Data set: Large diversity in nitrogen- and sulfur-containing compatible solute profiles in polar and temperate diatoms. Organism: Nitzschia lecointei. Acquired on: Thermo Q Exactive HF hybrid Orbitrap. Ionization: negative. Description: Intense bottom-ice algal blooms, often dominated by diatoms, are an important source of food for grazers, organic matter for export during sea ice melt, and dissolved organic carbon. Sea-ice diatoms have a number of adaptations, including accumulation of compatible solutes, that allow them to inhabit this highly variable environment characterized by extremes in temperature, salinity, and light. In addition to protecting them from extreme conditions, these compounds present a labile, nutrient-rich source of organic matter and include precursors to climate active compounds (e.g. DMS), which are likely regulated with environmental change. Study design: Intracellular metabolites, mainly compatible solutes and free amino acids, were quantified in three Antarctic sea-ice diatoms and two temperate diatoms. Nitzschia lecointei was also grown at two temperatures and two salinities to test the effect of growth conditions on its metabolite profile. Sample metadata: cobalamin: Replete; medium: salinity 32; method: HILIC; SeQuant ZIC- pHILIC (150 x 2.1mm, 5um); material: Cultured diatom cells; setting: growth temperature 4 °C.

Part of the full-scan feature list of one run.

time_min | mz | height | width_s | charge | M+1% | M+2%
14.78 | 81.045 | 7.2e5 | 14 | - | - | -
14.78 | 60.869 | 6.9e5 | 15 | - | - | -
14.78 | 65.997 | 5.8e5 | 9 | - | - | -
14.78 | 111.055 | 4.9e5 | 5 | - | - | -
14.78 | 95.024 | 4.9e5 | 8 | - | - | -
14.78 | 110.035 | 4.9e5 | 9 | - | - | -
14.78 | 124.051 | 4.3e5 | 9 | - | - | -
14.78 | 190.073 | 2.7e5 | 15 | - | - | -
14.78 | 96.056 | 2.6e5 | 9 | - | - | -
14.78 | 111.019 | 2.1e5 | 45 | - | - | -
14.78 | 113.035 | 1.8e5 | 9 | - | - | -
14.78 | 89.013 | 1.6e5 | 6 | - | - | -
14.78 | 133.059 | 1.5e5 | 27 | - | - | -
14.78 | 120.019 | 1.4e5 | 9 | - | - | -
14.78 | 115.075 | 1.2e5 | 12 | - | - | -
14.80 | 82.029 | 6.7e5 | 17 | - | - | -
14.80 | 97.040 | 2.9e5 | 9 | - | - | -
14.80 | 587.291 | 1.5e5 | 8 | - | - | -
14.81 | 176.932 | 2.1e5 | 52 | - | - | -
14.81 | 60.979 | 2.1e5 | 25 | - | - | -
14.81 | 101.060 | 1.1e5 | 7 | - | - | -
14.81 | 200.094 | 9.8e4 | 8 | - | - | -
14.83 | 60.967 | 5.8e5 | 6 | - | - | -
14.84 | 194.906 | 2.1e5 | 57 | - | - | -
14.84 | 172.976 | 1.3e5 | 31 | - | - | -
14.86 | 117.928 | 1.7e5 | 52 | - | - | -
14.86 | 237.125 | 1.3e5 | 11 | - | - | -
14.88 | 339.904 | 9.9e4 | 8 | - | - | -
14.91 | 227.482 | 2.1e5 | 42 | - | - | -
14.92 | 60.975 | 1.7e5 | 18 | - | - | -
14.92 | 80.011 | 1.1e5 | 10 | - | - | -
14.94 | 60.947 | 3.7e5 | 20 | - | - | -
14.94 | 60.967 | 3.6e5 | 6 | - | - | -
14.94 | 61.036 | 2.9e5 | 44 | - | - | -
14.94 | 116.024 | 2.3e5 | 22 | - | - | -
14.94 | 146.035 | 1.9e5 | 22 | - | - | -
14.94 | 88.003 | 1.7e5 | 37 | - | - | -
14.94 | 113.035 | 1.7e5 | 5 | - | - | -
14.97 | 97.040 | 1.4e5 | 6 | - | - | -
14.97 | 87.019 | 1.2e5 | 17 | - | - | -
14.97 | 119.061 | 9.7e4 | 9 | - | - | -
14.99 | 61.017 | 5.2e5 | 7 | - | - | -
14.99 | 96.056 | 1.2e5 | 10 | - | - | -
15.00 | 115.039 | 1.4e5 | 24 | - | - | -
15.03 | 134.981 | 1.2e5 | 7 | - | - | -
15.05 | 200.094 | 1.1e5 | 9 | - | - | -
15.05 | 114.055 | 9.5e4 | 12 | - | - | -
15.07 | 114.935 | 1.4e5 | 13 | - | - | -
15.08 | 60.869 | 6.4e5 | 7 | - | - | -
15.08 | 213.074 | 1.9e5 | 16 | - | - | -
15.10 | 73.028 | 1.2e5 | 23 | - | - | -
15.11 | 111.008 | 8.5e4 | 7 | - | - | -
15.13 | 84.008 | 1.3e5 | 24 | - | - | -
15.13 | 191.093 | 1.2e5 | 14 | - | - | -
15.14 | 61.003 | 5.1e5 | 7 | - | - | -
15.14 | 124.051 | 4.5e5 | 5 | - | - | -
15.14 | 110.035 | 4.3e5 | 5 | - | - | -
15.14 | 111.055 | 4.1e5 | 7 | - | - | -
15.14 | 147.067 | 3.0e5 | 14 | - | - | -
15.14 | 187.062 | 2.3e5 | 6 | - | - | -
15.14 | 202.073 | 2.2e5 | 16 | - | - | -
15.14 | 152.046 | 2.0e5 | 10 | - | - | -
15.14 | 160.051 | 1.8e5 | 16 | - | - | -
15.14 | 123.019 | 1.7e5 | 6 | - | - | -
15.14 | 216.089 | 1.7e5 | 17 | - | - | -
15.14 | 190.073 | 1.7e5 | 15 | - | - | -
15.14 | 185.083 | 1.4e5 | 13 | - | - | -
15.14 | 161.083 | 1.4e5 | 8 | - | - | -
15.14 | 200.057 | 1.3e5 | 7 | - | - | -
15.14 | 164.046 | 1.0e5 | 20 | - | - | -
15.16 | 192.910 | 9.3e4 | 7 | - | - | -
15.17 | 162.067 | 3.3e5 | 7 | - | - | -
15.17 | 173.046 | 2.6e5 | 6 | - | - | -
15.17 | 96.969 | 1.4e5 | 28 | - | - | -
15.17 | 184.062 | 1.2e5 | 10 | - | - | -
15.17 | 201.078 | 1.2e5 | 8 | - | - | -
15.19 | 60.869 | 5.0e5 | 6 | - | - | -
15.19 | 95.979 | 1.5e5 | 14 | - | - | -
15.19 | 164.082 | 9.5e4 | 4 | - | - | -
15.20 | 292.650 | 2.4e5 | 30 | - | - | -
15.20 | 173.083 | 1.5e5 | 21 | - | - | -
15.22 | 60.974 | 1.8e5 | 7 | - | - | -
15.22 | 148.952 | 8.2e4 | 5 | - | - | -
15.23 | 117.928 | 1.6e5 | 17 | - | - | -
15.23 | 133.984 | 7.7e4 | 7 | - | - | -
15.25 | 61.027 | 3.0e5 | 38 | - | - | -
15.25 | 60.973 | 1.4e5 | 13 | - | - | -
15.25 | 190.974 | 8.9e4 | 5 | - | - | -
15.25 | 146.024 | 8.3e4 | 14 | - | - | -
15.26 | 72.992 | 9.5e4 | 5 | - | - | -
15.26 | 115.003 | 8.6e4 | 15 | - | - | -
15.26 | 283.638 | 8.6e4 | 12 | - | - | -
15.28 | 61.998 | 1.7e5 | 12 | - | - | -
15.30 | 458.249 | 3.2e5 | 18 | - | - | -
15.31 | 98.955 | 5.2e5 | 4 | - | - | -
15.31 | 215.074 | 2.3e5 | 105 | - | - | -
15.33 | 91.021 | 1.0e5 | 9 | - | - | -
15.36 | 60.869 | 6.3e5 | 17 | - | - | -
15.39 | 86.024 | 7.8e5 | 4 | - | - | -
15.39 | 124.051 | 7.2e5 | 4 | - | - | -
15.39 | 186.078 | 7.0e5 | 4 | - | - | -
15.39 | 118.040 | 6.9e5 | 5 | - | - | -
15.39 | 111.055 | 6.9e5 | 4 | - | - | -
15.39 | 162.067 | 6.7e5 | 4 | - | - | -
15.39 | 157.051 | 6.6e5 | 4 | - | - | -
15.39 | 108.019 | 6.6e5 | 6 | - | - | -
15.39 | 133.051 | 6.6e5 | 4 | - | - | -
15.39 | 159.067 | 6.3e5 | 4 | - | - | -
15.39 | 121.040 | 6.1e5 | 5 | - | - | -
15.39 | 138.066 | 6.0e5 | 4 | - | - | -
15.39 | 147.067 | 6.0e5 | 5 | - | - | -
15.39 | 97.040 | 5.4e5 | 5 | - | - | -
15.39 | 189.078 | 5.2e5 | 4 | - | - | -
15.39 | 125.035 | 5.1e5 | 6 | - | - | -
15.39 | 149.046 | 5.0e5 | 5 | - | - | -
15.39 | 93.008 | 4.9e5 | 4 | - | - | -
15.39 | 137.035 | 4.5e5 | 5 | - | - | -
15.39 | 111.019 | 4.4e5 | 11 | - | - | -
15.39 | 187.062 | 4.2e5 | 6 | - | - | -
15.39 | 114.019 | 4.0e5 | 6 | - | - | -
15.39 | 116.024 | 3.8e5 | 8 | - | - | -
15.39 | 113.035 | 3.6e5 | 6 | - | - | -
15.39 | 146.035 | 3.6e5 | 3 | - | - | -
15.39 | 202.073 | 3.5e5 | 11 | - | - | -
15.39 | 138.030 | 3.5e5 | 7 | - | - | -
15.39 | 100.039 | 2.4e5 | 6 | - | - | -
15.39 | 161.083 | 2.2e5 | 16 | - | - | -
15.39 | 166.062 | 2.2e5 | 20 | - | - | -
15.39 | 191.093 | 1.8e5 | 22 | - | - | -
15.39 | 174.078 | 1.7e5 | 7 | - | - | -
15.39 | 183.067 | 1.3e5 | 16 | - | - | -
15.39 | 259.023 | 1.2e5 | 10 | - | - | -
15.40 | 206.952 | 1.2e5 | 7 | - | - | -
15.42 | 60.957 | 3.7e5 | 25 | - | - | -
15.42 | 61.004 | 2.4e5 | 22 | - | - | -
15.42 | 228.070 | 1.0e5 | 27 | - | - | -
15.43 | 227.487 | 2.0e5 | 4 | - | - | -
15.45 | 213.074 | 1.8e5 | 4 | - | - | -
15.45 | 237.125 | 1.2e5 | 18 | - | - | -
15.46 | 107.024 | 7.5e5 | 4 | - | - | -
15.46 | 65.997 | 7.0e5 | 4 | - | - | -
15.46 | 159.067 | 6.9e5 | 5 | - | - | -
15.46 | 175.062 | 6.9e5 | 5 | - | - | -
15.46 | 124.051 | 6.6e5 | 4 | - | - | -
15.46 | 133.051 | 6.2e5 | 5 | - | - | -
15.46 | 110.035 | 6.1e5 | 5 | - | - | -
15.46 | 177.078 | 5.4e5 | 4 | - | - | -
15.46 | 189.078 | 4.9e5 | 6 | - | - | -
15.46 | 138.066 | 4.7e5 | 5 | - | - | -
15.46 | 147.067 | 4.6e5 | 4 | - | - | -
15.46 | 111.055 | 4.6e5 | 5 | - | - | -
15.46 | 99.019 | 4.1e5 | 4 | - | - | -
15.46 | 96.008 | 3.6e5 | 4 | - | - | -
15.46 | 161.046 | 3.5e5 | 11 | - | - | -
15.46 | 160.051 | 3.3e5 | 6 | - | - | -
15.46 | 173.083 | 3.2e5 | 6 | - | - | -
15.46 | 198.078 | 3.0e5 | 5 | - | - | -
15.46 | 172.062 | 2.6e5 | 16 | - | - | -
15.46 | 201.078 | 2.4e5 | 3 | - | - | -
15.46 | 184.062 | 2.2e5 | 4 | - | - | -
15.46 | 117.018 | 2.0e5 | 22 | - | - | -
15.46 | 225.090 | 1.8e5 | 17 | - | - | -
15.46 | 191.057 | 1.7e5 | 13 | - | - | -
15.48 | 150.066 | 7.0e5 | 6 | - | - | -
15.48 | 171.067 | 6.4e5 | 6 | - | - | -
15.48 | 210.078 | 1.6e5 | 10 | - | - | -
15.48 | 112.985 | 1.1e5 | 9 | - | - | -
15.48 | 87.019 | 9.8e4 | 13 | - | - | -
15.49 | 227.484 | 2.2e5 | 31 | - | - | -
15.51 | 61.017 | 3.7e5 | 11 | - | - | -
15.51 | 60.974 | 1.6e5 | 14 | - | - | -
15.51 | 171.012 | 1.3e5 | 53 | - | - | -
15.53 | 73.028 | 1.1e5 | 6 | - | - | -
15.54 | 119.061 | 1.1e5 | 8 | - | - | -
15.56 | 141.001 | 1.4e5 | 33 | - | - | -
15.57 | 209.009 | 6.4e5 | 12 | - | - | -
15.57 | 61.027 | 2.5e5 | 7 | - | - | -
15.59 | 87.019 | 9.2e4 | 6 | - | - | -
15.60 | 105.045 | 7.8e5 | 12 | - | - | -
15.60 | 118.040 | 7.4e5 | 4 | - | - | -
15.60 | 165.019 | 4.7e5 | 19 | - | - | -
15.60 | 90.009 | 4.7e5 | 6 | - | - | -
15.60 | 149.046 | 3.3e5 | 9 | - | - | -
15.60 | 116.024 | 2.6e5 | 4 | - | - | -
15.60 | 96.056 | 2.6e5 | 9 | - | - | -
15.60 | 178.062 | 2.0e5 | 8 | - | - | -
15.60 | 135.055 | 2.0e5 | 8 | - | - | -
15.60 | 113.035 | 1.3e5 | 15 | - | - | -
15.60 | 91.021 | 1.3e5 | 12 | - | - | -
15.60 | 164.082 | 1.2e5 | 9 | - | - | -
15.62 | 61.006 | 2.1e5 | 7 | - | - | -
15.62 | 237.125 | 1.3e5 | 16 | - | - | -
15.63 | 121.028 | 2.5e5 | 24 | - | - | -
15.63 | 61.004 | 2.3e5 | 12 | - | - | -
15.65 | 72.008 | 1.1e5 | 7 | - | - | -
15.67 | 114.935 | 1.7e5 | 49 | - | - | -
15.67 | 96.969 | 1.2e5 | 7 | - | - | -
15.68 | 90.009 | 3.4e5 | 6 | - | - | -
15.68 | 61.027 | 2.7e5 | 21 | - | - | -
15.71 | 60.869 | 7.4e5 | 5 | - | - | -
